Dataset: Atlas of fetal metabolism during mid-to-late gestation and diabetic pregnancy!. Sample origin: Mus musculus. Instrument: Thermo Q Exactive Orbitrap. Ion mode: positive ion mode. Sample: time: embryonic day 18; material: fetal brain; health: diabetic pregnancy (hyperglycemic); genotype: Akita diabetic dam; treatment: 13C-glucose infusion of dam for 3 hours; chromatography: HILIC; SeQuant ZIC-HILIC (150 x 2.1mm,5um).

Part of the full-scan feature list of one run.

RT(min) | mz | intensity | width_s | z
4.66 | 176.9993 | 1.9e4 | 32 | -
4.71 | 204.0456 | 1.5e5 | 32 | 1
4.71 | 118.0996 | 1.2e5 | 13 | -
4.71 | 132.1084 | 7.5e4 | 50 | -
4.71 | 134.1083 | 6.8e4 | 38 | -
4.71 | 132.0915 | 5.8e4 | 31 | -
4.71 | 514.3106 | 5.7e4 | 32 | 1
4.71 | 191.1022 | 2.8e4 | 25 | -
4.71 | 392.1469 | 2.4e4 | 25 | -
4.76 | 211.0683 | 1.9e5 | 25 | 1
4.76 | 320.1803 | 1.4e5 | 22 | 1
4.76 | 204.1325 | 1.1e5 | 35 | -
4.76 | 204.2022 | 9.2e4 | 32 | -
4.76 | 150.0338 | 4.6e4 | 22 | -
4.76 | 368.1473 | 4.3e4 | 19 | -
4.76 | 427.1068 | 3.9e4 | 16 | -
4.76 | 121.0376 | 3.8e4 | 34 | -
4.76 | 172.0599 | 3.8e4 | 34 | -
4.76 | 227.0421 | 3.1e4 | 16 | -
4.76 | 118.1068 | 2.7e4 | 22 | -
4.76 | 299.1704 | 2.4e4 | 28 | -
4.76 | 217.0633 | 1.9e4 | 28 | -
4.76 | 312.1099 | 1.9e4 | 44 | -
4.76 | 86.0756 | 1.8e4 | 35 | -
4.76 | 131.1065 | 1.6e4 | 19 | -
4.81 | 132.1432 | 2.1e5 | 22 | -
4.81 | 150.1082 | 1.8e5 | 19 | -
4.81 | 118.0807 | 1.5e5 | 31 | -
4.81 | 118.1046 | 1.1e5 | 13 | -
4.81 | 150.0499 | 8.3e4 | 19 | -
4.81 | 150.0763 | 7.4e4 | 16 | -
4.81 | 202.1181 | 7.3e4 | 38 | -
4.81 | 217.1176 | 5.7e4 | 37 | -
4.81 | 194.0218 | 5.7e4 | 19 | -
4.81 | 204.1516 | 3.5e4 | 34 | -
4.81 | 172.0398 | 3.5e4 | 16 | -
4.81 | 119.0550 | 3.5e4 | 28 | -
4.81 | 502.1560 | 2.7e4 | 16 | -
4.81 | 132.9909 | 2.6e4 | 19 | -
4.81 | 236.1122 | 2.5e4 | 43 | -
4.81 | 193.1543 | 2.3e4 | 19 | -
4.81 | 444.2687 | 1.8e4 | 38 | -
4.81 | 171.0532 | 1.6e4 | 111 | -
4.81 | 115.0756 | 1.3e4 | 22 | -
4.87 | 151.0575 | 1.8e5 | 25 | -
4.87 | 307.0428 | 1.7e5 | 22 | -
4.87 | 418.1375 | 1.6e5 | 25 | 1
4.87 | 338.1367 | 9.3e4 | 19 | -
4.87 | 235.1644 | 6.0e4 | 25 | -
4.87 | 102.0552 | 5.8e4 | 28 | -
4.87 | 227.0631 | 4.1e4 | 28 | -
4.87 | 292.1491 | 3.6e4 | 31 | -
4.87 | 280.1381 | 3.6e4 | 37 | -
4.87 | 176.1389 | 3.0e4 | 31 | -
4.87 | 266.1235 | 2.1e4 | 25 | -
4.87 | 228.0349 | 2.0e4 | 16 | -
4.87 | 439.1924 | 2.0e4 | 16 | -
4.87 | 146.1649 | 1.5e4 | 32 | -
4.87 | 234.9816 | 1.2e4 | 12 | -
4.92 | 118.0732 | 2.1e5 | 22 | 1
4.92 | 150.0776 | 1.6e5 | 25 | -
4.92 | 118.0917 | 1.4e5 | 34 | -
4.92 | 118.0775 | 1.3e5 | 28 | -
4.92 | 400.1814 | 1.2e5 | 31 | -
4.92 | 118.1032 | 1.1e5 | 34 | -
4.92 | 118.0932 | 8.2e4 | 34 | -
4.92 | 150.0658 | 7.4e4 | 31 | -
4.92 | 151.0549 | 7.3e4 | 28 | -
4.92 | 388.1885 | 7.1e4 | 31 | -
4.92 | 150.0446 | 5.8e4 | 22 | -
4.92 | 201.1956 | 3.2e4 | 22 | -
4.92 | 363.1405 | 3.1e4 | 31 | -
4.92 | 227.1130 | 2.3e4 | 16 | -
4.92 | 214.1260 | 2.3e4 | 84 | -
4.92 | 184.0635 | 2.0e4 | 34 | -
4.92 | 416.0268 | 1.6e4 | 53 | -
4.92 | 325.1779 | 1.4e4 | 35 | -
4.97 | 243.0522 | 1.9e5 | 19 | -
4.97 | 150.0522 | 1.6e5 | 25 | -
4.97 | 119.0160 | 1.1e5 | 25 | -
4.97 | 136.0424 | 1.1e5 | 25 | -
4.97 | 118.0960 | 1.0e5 | 25 | -
4.97 | 354.1470 | 5.5e4 | 19 | -
4.97 | 160.5976 | 4.9e4 | 40 | -
4.97 | 150.0465 | 4.7e4 | 25 | -
4.97 | 249.0602 | 3.9e4 | 18 | -
4.97 | 393.1753 | 3.7e4 | 15 | -
4.97 | 196.0799 | 2.8e4 | 192 | -
4.97 | 354.1317 | 2.6e4 | 22 | -
4.97 | 341.1726 | 2.4e4 | 13 | -
4.97 | 159.0761 | 2.2e4 | 22 | -
5.02 | 341.1344 | 1.9e5 | 22 | 1
5.02 | 144.0804 | 1.7e5 | 28 | -
5.02 | 159.0912 | 1.2e5 | 31 | -
5.02 | 132.0652 | 1.2e5 | 19 | -
5.02 | 205.0186 | 1.1e5 | 28 | -
5.02 | 170.0596 | 8.1e4 | 28 | -
5.02 | 205.0886 | 6.5e4 | 15 | -
5.02 | 375.2013 | 5.7e4 | 22 | -
5.02 | 188.0021 | 4.6e4 | 22 | -
